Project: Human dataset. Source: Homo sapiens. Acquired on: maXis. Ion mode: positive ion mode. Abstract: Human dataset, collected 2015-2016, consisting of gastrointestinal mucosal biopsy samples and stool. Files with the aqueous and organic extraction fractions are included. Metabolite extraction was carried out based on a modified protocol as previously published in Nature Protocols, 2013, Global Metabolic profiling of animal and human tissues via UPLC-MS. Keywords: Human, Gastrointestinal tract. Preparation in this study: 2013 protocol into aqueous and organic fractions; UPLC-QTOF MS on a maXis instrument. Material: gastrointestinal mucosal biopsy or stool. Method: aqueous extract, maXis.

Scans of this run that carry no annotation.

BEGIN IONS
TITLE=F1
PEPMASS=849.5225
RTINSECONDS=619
112.998 14
120.076 9
129.101 19
169.025 95
170.023 9
184.073 12
187.036 18
313.273 100
314.277 19
407.253 27
END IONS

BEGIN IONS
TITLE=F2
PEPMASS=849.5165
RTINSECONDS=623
112.997 17
120.079 14
129.100 14
159.088 11
169.023 100
170.029 11
187.032 12
313.268 81
314.274 11
407.250 36
END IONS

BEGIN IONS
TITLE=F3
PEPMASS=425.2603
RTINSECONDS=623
112.998 77
137.128 5
169.023 77
170.027 5
187.033 8
239.234 7
257.242 4
313.270 100
314.273 29
315.274 6
END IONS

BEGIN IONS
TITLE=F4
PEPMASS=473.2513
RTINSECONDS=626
112.995 52
134.979 100
169.020 52
209.013 36
313.265 66
339.277 69
341.294 67
455.247 18
471.244 20
473.249 90
END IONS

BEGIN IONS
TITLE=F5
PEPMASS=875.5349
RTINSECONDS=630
169.024 100
187.035 14
313.271 76
314.273 20
339.285 55
341.301 21
407.249 30
433.271 15
435.286 11
447.243 14
END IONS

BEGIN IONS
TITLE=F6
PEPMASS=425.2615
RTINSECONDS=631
95.085 4
109.098 6
112.999 40
169.024 77
170.026 6
175.146 4
187.034 7
239.230 8
313.270 100
314.273 20
END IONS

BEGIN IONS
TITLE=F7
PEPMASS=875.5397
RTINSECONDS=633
112.998 30
129.100 15
169.025 100
187.035 18
313.272 74
314.275 17
339.288 59
341.302 23
407.252 19
447.247 23
END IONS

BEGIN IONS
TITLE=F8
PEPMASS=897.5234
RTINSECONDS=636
129.100 12
169.025 68
187.035 14
339.288 78
433.270 33
447.248 89
448.254 13
473.262 100
474.265 22
475.273 13
END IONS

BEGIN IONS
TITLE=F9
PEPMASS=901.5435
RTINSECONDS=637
112.998 17
169.022 100
265.246 9
339.284 90
340.286 23
341.300 18
433.264 29
435.280 11
447.242 15
473.259 15
END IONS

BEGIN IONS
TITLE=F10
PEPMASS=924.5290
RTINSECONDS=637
120.080 3
134.978 7
169.023 2
339.284 6
471.236 5
472.245 3
473.256 100
474.259 30
475.269 24
476.273 4
END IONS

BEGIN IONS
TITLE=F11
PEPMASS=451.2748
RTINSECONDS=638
109.099 7
112.998 64
121.099 5
135.115 5
169.023 100
170.027 5
187.033 9
339.284 91
340.286 20
341.298 14
END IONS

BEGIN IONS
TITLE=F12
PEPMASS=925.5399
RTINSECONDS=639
129.098 5
134.979 5
169.022 4
339.284 7
340.286 3
379.273 3
473.257 100
474.260 33
475.269 25
476.276 4
END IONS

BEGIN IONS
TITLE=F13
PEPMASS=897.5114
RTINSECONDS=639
112.996 13
169.023 100
339.283 92
340.287 12
433.266 35
447.241 73
448.242 17
473.257 96
474.260 29
475.270 18
END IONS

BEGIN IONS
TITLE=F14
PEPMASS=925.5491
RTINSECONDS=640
120.078 3
129.102 4
134.980 5
169.025 3
241.099 2
339.288 5
473.263 100
474.267 32
475.275 27
476.279 5
END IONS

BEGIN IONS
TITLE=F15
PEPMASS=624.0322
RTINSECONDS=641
331.952 2
393.971 3
413.973 3
455.987 3
475.992 4
477.987 6
540.005 15
558.016 4
622.028 100
624.035 3
END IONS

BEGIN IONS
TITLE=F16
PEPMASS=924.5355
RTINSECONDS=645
120.079 4
134.982 8
209.016 5
339.288 4
340.291 4
471.244 7
473.260 100
474.263 30
475.275 25
476.276 10
END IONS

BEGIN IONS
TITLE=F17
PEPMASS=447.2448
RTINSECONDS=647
109.100 10
112.999 50
121.101 12
135.112 10
169.024 100
187.035 10
313.273 10
337.266 8
339.288 82
447.243 27
END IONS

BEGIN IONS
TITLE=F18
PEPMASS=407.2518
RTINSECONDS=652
90.090 7
112.909 7
112.999 81
139.014 8
162.992 7
169.023 100
184.934 7
186.961 7
288.247 7
337.207 11
END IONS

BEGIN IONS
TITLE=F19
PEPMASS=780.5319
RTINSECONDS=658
146.978 100
184.067 58
453.220 25
497.245 41
575.488 28
597.473 44
599.483 23
721.461 40
723.474 23
780.534 37
END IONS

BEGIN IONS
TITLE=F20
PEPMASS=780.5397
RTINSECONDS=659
146.978 100
184.070 32
497.250 43
498.254 20
597.478 74
599.488 20
721.470 20
722.467 23
723.478 25
780.542 43
END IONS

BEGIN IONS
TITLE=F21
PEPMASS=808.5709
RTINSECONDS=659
146.979 100
184.069 24
603.521 22
604.533 17
623.490 19
625.505 43
747.480 23
749.501 47
806.559 22
808.570 37
END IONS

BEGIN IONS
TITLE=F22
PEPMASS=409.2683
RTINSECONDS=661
94.988 12
112.998 90
136.063 7
136.999 7
139.013 8
151.151 5
155.015 9
169.024 100
187.182 4
327.224 5
END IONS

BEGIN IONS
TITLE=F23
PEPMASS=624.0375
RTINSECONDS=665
331.957 3
393.973 3
415.975 4
455.991 3
475.998 3
477.993 5
540.011 14
558.023 4
622.036 100
624.039 3
END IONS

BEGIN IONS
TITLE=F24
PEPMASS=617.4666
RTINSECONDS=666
277.094 12
289.947 12
334.164 16
393.973 8
455.985 15
477.995 13
540.013 27
557.173 12
558.023 9
617.468 100
END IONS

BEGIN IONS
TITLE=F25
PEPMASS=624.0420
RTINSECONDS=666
393.975 3
413.982 3
415.979 3
455.992 3
475.998 5
477.995 6
540.013 14
558.025 5
622.038 100
624.039 3
END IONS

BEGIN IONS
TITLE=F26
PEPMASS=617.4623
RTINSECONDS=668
289.946 9
329.952 8
334.161 11
335.161 11
393.981 8
455.993 9
477.991 9
540.009 24
558.022 12
617.461 100
END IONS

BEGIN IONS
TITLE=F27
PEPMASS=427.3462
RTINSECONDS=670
105.069 7
109.104 6
113.000 25
169.027 33
187.037 7
258.263 7
313.278 28
314.277 7
385.177 7
427.345 100
END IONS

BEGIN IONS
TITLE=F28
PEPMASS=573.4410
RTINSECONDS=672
191.004 5
203.113 4
300.025 4
309.019 4
319.019 4
450.224 4
464.323 4
503.211 4
571.399 4
573.441 100
END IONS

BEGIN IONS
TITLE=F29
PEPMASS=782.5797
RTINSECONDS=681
146.984 25
184.075 100
577.526 8
597.493 15
599.508 11
721.489 11
722.485 8
723.505 13
780.559 10
782.579 11
END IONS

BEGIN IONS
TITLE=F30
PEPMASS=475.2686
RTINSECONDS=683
134.978 52
169.018 21
209.013 31
339.279 28
341.296 87
342.295 19
379.273 16
381.285 24
473.252 58
475.266 100
END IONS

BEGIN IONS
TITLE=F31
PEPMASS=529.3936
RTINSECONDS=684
189.123 5
198.072 5
309.221 5
318.887 6
341.295 11
342.297 5
413.327 6
431.225 6
478.340 5
529.394 100
END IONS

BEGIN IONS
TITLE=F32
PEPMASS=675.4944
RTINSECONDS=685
205.059 4
219.150 4
220.073 5
238.062 5
242.906 5
321.236 4
336.171 9
339.211 6
357.692 5
675.494 100
END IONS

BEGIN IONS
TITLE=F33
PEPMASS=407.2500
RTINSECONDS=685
112.998 99
137.056 11
149.031 12
155.006 14
163.149 13
169.024 100
222.026 11
229.008 12
268.092 12
407.248 22
END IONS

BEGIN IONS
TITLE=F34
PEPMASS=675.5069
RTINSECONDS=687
184.070 4
224.046 6
226.062 3
227.038 4
238.065 4
252.079 5
327.223 6
336.175 5
616.187 4
675.508 100
END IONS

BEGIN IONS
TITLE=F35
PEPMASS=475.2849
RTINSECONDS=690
134.983 43
169.028 11
209.020 24
251.049 9
339.292 9
341.308 79
342.312 13
381.300 11
473.267 23
475.285 100
END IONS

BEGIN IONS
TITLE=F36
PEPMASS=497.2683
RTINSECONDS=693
113.001 15
124.939 12
156.965 51
169.029 20
212.991 20
341.310 15
465.239 46
466.245 18
495.253 18
497.269 100
END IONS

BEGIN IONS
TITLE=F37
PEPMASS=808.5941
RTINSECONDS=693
146.983 100
184.075 34
603.539 24
625.524 48
626.527 21
749.517 32
750.523 15
751.523 17
806.572 24
808.593 56
END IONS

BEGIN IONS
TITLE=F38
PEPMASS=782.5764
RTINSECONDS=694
146.983 54
184.075 100
497.269 42
498.269 22
597.492 13
599.505 20
721.485 12
723.503 18
780.564 12
782.577 22
END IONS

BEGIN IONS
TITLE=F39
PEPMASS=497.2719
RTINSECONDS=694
113.002 13
124.939 15
156.966 54
169.028 34
341.312 33
463.228 12
465.243 56
466.244 15
495.249 12
497.272 100
END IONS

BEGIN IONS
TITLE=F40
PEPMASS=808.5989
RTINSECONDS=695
146.984 100
184.076 46
603.546 25
623.515 11
625.529 56
626.528 18
749.523 47
750.526 20
806.577 14
808.598 59
END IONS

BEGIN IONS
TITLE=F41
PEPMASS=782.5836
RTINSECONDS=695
146.983 60
184.076 100
497.270 47
498.274 14
577.531 12
599.511 22
721.492 12
723.506 20
780.569 15
782.579 25
END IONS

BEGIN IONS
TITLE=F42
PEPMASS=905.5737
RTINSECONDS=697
112.997 7
169.022 100
187.032 7
267.265 5
339.284 6
341.299 93
342.301 23
435.280 35
436.283 9
475.266 4
END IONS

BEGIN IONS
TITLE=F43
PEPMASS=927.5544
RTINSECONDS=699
134.981 5
169.021 3
341.299 5
342.299 5
473.256 16
474.255 3
475.272 100
476.275 29
477.276 8
497.254 3
END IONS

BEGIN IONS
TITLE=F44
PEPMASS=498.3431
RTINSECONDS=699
95.087 21
112.996 28
140.062 12
156.958 30
169.021 64
341.294 100
342.298 17
465.225 51
466.229 10
467.228 9
END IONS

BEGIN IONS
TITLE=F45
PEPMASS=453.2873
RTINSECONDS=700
94.985 3
109.099 4
112.996 57
169.021 87
170.026 4
187.031 9
339.280 8
340.285 4
341.296 100
342.299 18
END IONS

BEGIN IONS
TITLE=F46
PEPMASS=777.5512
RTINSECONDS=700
146.979 14
184.065 24
204.088 12
341.295 12
475.271 15
495.227 10
496.231 11
497.248 27
721.462 13
777.554 100
END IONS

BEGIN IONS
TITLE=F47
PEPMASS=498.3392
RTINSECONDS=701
112.998 45
156.958 27
169.020 80
184.064 9
187.028 11
230.992 9
341.291 100
342.298 32
441.190 12
465.221 35
END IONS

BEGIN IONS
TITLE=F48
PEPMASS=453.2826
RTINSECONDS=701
95.082 3
112.996 60
169.020 97
170.023 6
187.029 9
285.269 6
339.279 8
340.282 3
341.293 100
342.296 21
END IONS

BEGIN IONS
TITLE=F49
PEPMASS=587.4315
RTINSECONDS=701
172.031 5
181.092 4
210.926 5
215.049 7
253.119 5
286.125 6
299.128 33
300.134 8
558.000 5
587.432 100
END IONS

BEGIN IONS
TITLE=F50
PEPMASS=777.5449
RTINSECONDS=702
140.064 13
184.065 35
387.275 11
465.218 11
475.267 18
476.269 11
497.246 34
498.252 17
509.186 12
777.543 100
END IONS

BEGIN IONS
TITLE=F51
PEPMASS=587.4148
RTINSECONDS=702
132.093 3
135.116 3
204.968 3
235.929 3
286.116 3
299.122 24
300.124 4
341.284 3
382.182 3
587.415 100
END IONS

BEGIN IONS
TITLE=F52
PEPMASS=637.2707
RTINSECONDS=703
189.147 11
337.004 49
393.065 42
469.083 25
497.229 17
525.147 50
526.154 12
581.209 100
582.213 43
637.269 43
END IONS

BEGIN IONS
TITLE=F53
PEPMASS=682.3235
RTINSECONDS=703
234.122 17
283.026 18
334.239 19
497.227 19
525.146 33
581.209 100
582.211 28
637.269 79
638.272 67
639.275 23
END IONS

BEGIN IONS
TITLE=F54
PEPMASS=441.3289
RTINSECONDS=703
140.055 6
169.013 7
175.001 7
194.033 6
205.144 8
306.032 8
313.256 10
339.203 6
357.274 6
441.330 100
END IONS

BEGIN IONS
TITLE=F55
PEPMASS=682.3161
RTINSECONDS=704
141.055 13
239.027 14
336.997 13
393.063 14
525.140 26
581.203 88
582.206 46
637.263 100
638.262 32
639.266 29
END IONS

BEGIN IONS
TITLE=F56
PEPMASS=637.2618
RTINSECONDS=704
147.106 12
337.000 28
393.058 40
469.080 12
525.142 39
526.143 15
581.203 100
582.206 33
583.206 9
637.261 26
END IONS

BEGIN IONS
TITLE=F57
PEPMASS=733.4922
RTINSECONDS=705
140.057 4
171.063 4
176.093 4
184.059 90
185.060 10
186.061 6
200.122 4
308.187 4
338.248 4
733.493 100
END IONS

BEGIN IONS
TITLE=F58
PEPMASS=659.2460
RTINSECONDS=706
189.181 7
196.958 7
284.149 8
311.313 7
332.232 7
336.153 7
495.228 8
583.219 10
639.272 7
659.244 100
END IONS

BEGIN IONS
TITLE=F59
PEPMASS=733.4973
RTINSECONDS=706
101.065 4
136.067 3
164.132 4
179.046 3
184.061 100
185.068 12
340.266 4
409.493 4
552.322 3
733.497 69
END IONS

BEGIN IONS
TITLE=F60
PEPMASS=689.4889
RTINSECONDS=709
184.064 9
290.158 6
397.789 6
457.254 6
475.259 7
497.235 6
498.243 9
633.106 6
687.932 7
689.489 100
END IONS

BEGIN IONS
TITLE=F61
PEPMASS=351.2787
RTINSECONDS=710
95.080 23
109.099 27
111.077 29
123.078 37
151.148 23
263.192 26
305.272 22
313.221 19
333.269 36
351.278 100
END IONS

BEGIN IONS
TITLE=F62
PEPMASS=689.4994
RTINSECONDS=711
103.119 5
104.102 5
184.012 4
256.079 4
314.161 4
342.881 4
368.268 4
456.978 5
555.312 6
689.497 100
END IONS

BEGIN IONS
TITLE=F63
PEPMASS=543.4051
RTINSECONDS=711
109.097 4
111.089 4
129.824 4
135.123 6
169.028 5
199.131 4
233.071 5
341.298 4
488.267 4
543.407 100
END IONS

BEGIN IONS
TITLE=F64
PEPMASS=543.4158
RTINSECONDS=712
145.174 3
169.021 3
195.093 3
212.950 3
263.923 3
409.155 3
441.224 3
475.151 3
497.287 3
543.416 100
END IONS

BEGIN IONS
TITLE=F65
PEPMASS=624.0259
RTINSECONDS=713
331.951 3
393.964 4
415.964 2
455.982 2
475.986 3
477.983 6
539.998 15
558.009 4
622.022 100
624.026 2
END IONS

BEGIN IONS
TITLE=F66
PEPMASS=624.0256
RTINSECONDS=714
331.950 2
393.964 3
413.971 2
455.981 3
475.987 3
477.985 5
539.999 11
558.008 4
622.023 100
624.027 3
END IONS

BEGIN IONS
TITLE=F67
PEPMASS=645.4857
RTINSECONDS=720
184.067 5
195.082 3
210.066 3
220.955 3
260.966 5
341.301 3
418.993 3
475.272 3
565.736 3
645.485 100
END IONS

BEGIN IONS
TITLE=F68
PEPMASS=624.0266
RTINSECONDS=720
331.949 2
393.968 4
413.970 3
455.984 3
475.988 7
477.984 6
540.001 14
558.010 6
622.023 100
624.025 3
END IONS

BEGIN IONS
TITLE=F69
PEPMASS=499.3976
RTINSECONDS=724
113.000 19
124.937 5
156.963 17
169.027 29
184.075 5
341.303 32
342.307 22
465.239 9
497.264 29
499.398 100
END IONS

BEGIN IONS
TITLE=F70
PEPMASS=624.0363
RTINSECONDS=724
393.971 4
413.980 3
415.973 2
455.988 4
475.993 4
477.991 5
540.008 14
558.019 5
622.032 100
624.037 3
END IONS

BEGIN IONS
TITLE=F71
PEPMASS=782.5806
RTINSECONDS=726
125.002 3
146.983 12
184.075 100
577.527 4
597.490 4
599.507 7
600.508 3
723.508 5
725.513 3
782.578 14
END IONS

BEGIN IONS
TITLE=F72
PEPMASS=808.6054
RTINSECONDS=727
146.984 100
184.076 73
603.548 21
605.562 13
625.532 51
626.538 24
749.528 28
750.528 19
751.542 15
808.603 61
END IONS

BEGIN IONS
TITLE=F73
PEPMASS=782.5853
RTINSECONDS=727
146.985 29
184.077 100
577.527 6
597.500 4
599.517 8
600.518 7
721.494 5
723.510 16
724.515 4
782.585 20
END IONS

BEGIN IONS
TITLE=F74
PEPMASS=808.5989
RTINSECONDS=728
146.984 100
184.077 83
603.543 16
604.548 15
625.527 63
626.532 24
627.540 22
749.523 53
750.529 29
808.600 75
END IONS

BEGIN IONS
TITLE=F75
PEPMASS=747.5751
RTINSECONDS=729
107.091 7
112.125 7
184.076 52
369.816 8
429.281 7
603.544 10
605.564 26
606.564 11
607.578 10
747.574 100
END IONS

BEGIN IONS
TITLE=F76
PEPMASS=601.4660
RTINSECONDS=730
149.128 6
182.904 6
240.888 6
244.893 6
264.274 7
279.230 6
281.967 8
341.299 16
374.051 6
601.466 100
END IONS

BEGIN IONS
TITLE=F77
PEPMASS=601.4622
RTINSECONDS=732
156.959 4
273.005 5
313.158 5
315.989 4
326.115 4
343.308 4
503.305 5
541.393 4
584.441 4
601.462 100
END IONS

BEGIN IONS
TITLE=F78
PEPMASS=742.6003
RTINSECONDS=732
124.998 16
146.980 23
184.071 100
301.271 34
337.273 14
339.287 16
381.292 17
382.301 17
603.529 27
605.550 29
END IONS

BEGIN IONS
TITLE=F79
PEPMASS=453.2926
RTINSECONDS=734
94.991 4
95.082 5
112.998 59
169.023 100
170.027 6
187.033 18
267.261 5
339.283 14
341.299 98
342.304 22
END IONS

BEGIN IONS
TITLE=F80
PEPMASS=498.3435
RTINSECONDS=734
112.997 35
156.958 62
169.021 100
184.067 37
187.027 24
339.280 43
341.299 100
342.302 23
465.225 54
466.231 31
END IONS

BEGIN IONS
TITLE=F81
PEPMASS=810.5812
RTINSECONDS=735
146.978 22
184.069 100
625.499 7
626.503 9
627.516 9
749.488 14
750.492 7
751.497 6
808.563 16
810.586 12
END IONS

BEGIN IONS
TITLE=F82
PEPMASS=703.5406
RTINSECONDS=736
113.978 7
133.968 6
170.003 8
176.108 6
188.021 6
200.014 6
338.195 11
339.284 7
579.323 7
703.540 100
END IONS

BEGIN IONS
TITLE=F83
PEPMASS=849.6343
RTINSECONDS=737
145.067 7
184.075 24
186.129 7
264.258 7
447.170 7
492.582 8
560.126 7
661.605 10
831.949 7
849.640 100
END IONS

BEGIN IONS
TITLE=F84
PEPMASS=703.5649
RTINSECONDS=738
166.073 4
184.034 4
199.047 5
202.042 5
214.145 4
250.272 4
339.312 5
339.351 4
497.281 5
703.565 100
END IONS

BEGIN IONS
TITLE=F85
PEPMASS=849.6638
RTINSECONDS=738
120.087 16
176.074 6
184.079 8
274.113 6
303.304 6
304.836 6
414.301 6
534.944 6
662.651 8
849.666 100
END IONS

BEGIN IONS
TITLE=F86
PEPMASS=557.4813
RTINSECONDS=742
141.073 7
169.048 7
182.071 8
242.977 7
289.245 7
293.244 8
341.331 9
492.417 7
497.295 10
557.481 100
END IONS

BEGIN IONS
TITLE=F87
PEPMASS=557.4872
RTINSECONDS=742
133.126 4
159.012 4
199.948 4
209.030 4
257.857 5
343.177 5
355.096 6
497.306 13
554.509 5
557.488 100
END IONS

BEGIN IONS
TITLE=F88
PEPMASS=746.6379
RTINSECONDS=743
135.129 10
155.022 14
184.088 100
185.088 14
265.274 14
308.325 22
416.328 10
603.593 30
605.600 75
606.599 38
END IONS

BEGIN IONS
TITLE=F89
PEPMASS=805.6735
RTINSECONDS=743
146.993 31
184.086 16
475.319 14
478.293 12
497.299 17
604.594 12
625.579 23
749.567 15
750.569 14
805.673 100
END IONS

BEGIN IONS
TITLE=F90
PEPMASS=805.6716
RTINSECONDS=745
146.994 38
159.984 6
184.089 41
603.596 6
605.598 7
623.574 8
625.571 15
749.574 13
750.582 10
805.675 100
END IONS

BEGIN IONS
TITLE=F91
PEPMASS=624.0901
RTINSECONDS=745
331.983 2
394.005 3
414.013 2
456.029 4
476.034 4
478.031 4
540.055 14
558.067 5
622.086 100
624.090 4
END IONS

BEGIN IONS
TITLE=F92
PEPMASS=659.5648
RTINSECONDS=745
126.024 10
135.129 12
137.068 10
167.125 10
307.232 10
331.039 10
335.284 11
373.272 10
479.299 11
659.568 100
END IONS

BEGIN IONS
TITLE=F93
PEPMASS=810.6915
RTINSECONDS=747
146.996 15
184.093 100
185.096 8
208.021 15
603.607 6
625.586 13
749.592 14
807.693 7
808.677 17
810.692 8
END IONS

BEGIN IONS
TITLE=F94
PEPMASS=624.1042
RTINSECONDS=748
331.991 3
351.999 2
394.015 4
414.024 2
476.046 3
478.040 5
540.066 12
558.079 4
622.099 100
624.100 2
END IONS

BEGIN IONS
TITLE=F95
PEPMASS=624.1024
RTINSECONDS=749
331.990 3
394.016 4
414.023 3
456.038 4
476.045 5
478.043 7
540.068 15
558.078 6
622.100 100
624.102 3
END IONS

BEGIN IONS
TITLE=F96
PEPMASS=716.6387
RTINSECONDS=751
184.092 26
252.297 20
264.295 100
265.296 13
506.545 16
507.542 10
518.549 29
520.560 12
536.557 32
537.561 15
END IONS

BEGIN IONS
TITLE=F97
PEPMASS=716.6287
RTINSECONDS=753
184.089 20
247.263 10
252.290 27
253.295 10
264.292 100
265.294 34
282.304 17
507.544 11
518.537 34
536.549 16
END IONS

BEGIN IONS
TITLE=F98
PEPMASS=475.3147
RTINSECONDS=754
134.991 56
209.034 39
307.134 20
339.315 17
341.328 37
363.197 19
381.323 13
457.305 12
473.299 12
475.313 100
END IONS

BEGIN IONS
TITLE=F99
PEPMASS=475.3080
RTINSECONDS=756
134.989 18
177.001 12
209.031 23
251.060 13
341.324 53
342.326 12
379.296 11
381.319 9
443.274 12
475.308 100
END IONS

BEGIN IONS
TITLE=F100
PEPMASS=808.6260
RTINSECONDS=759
146.989 48
184.083 100
185.087 10
603.571 16
625.549 25
626.557 15
749.549 28
749.694 8
750.552 13
808.626 27
END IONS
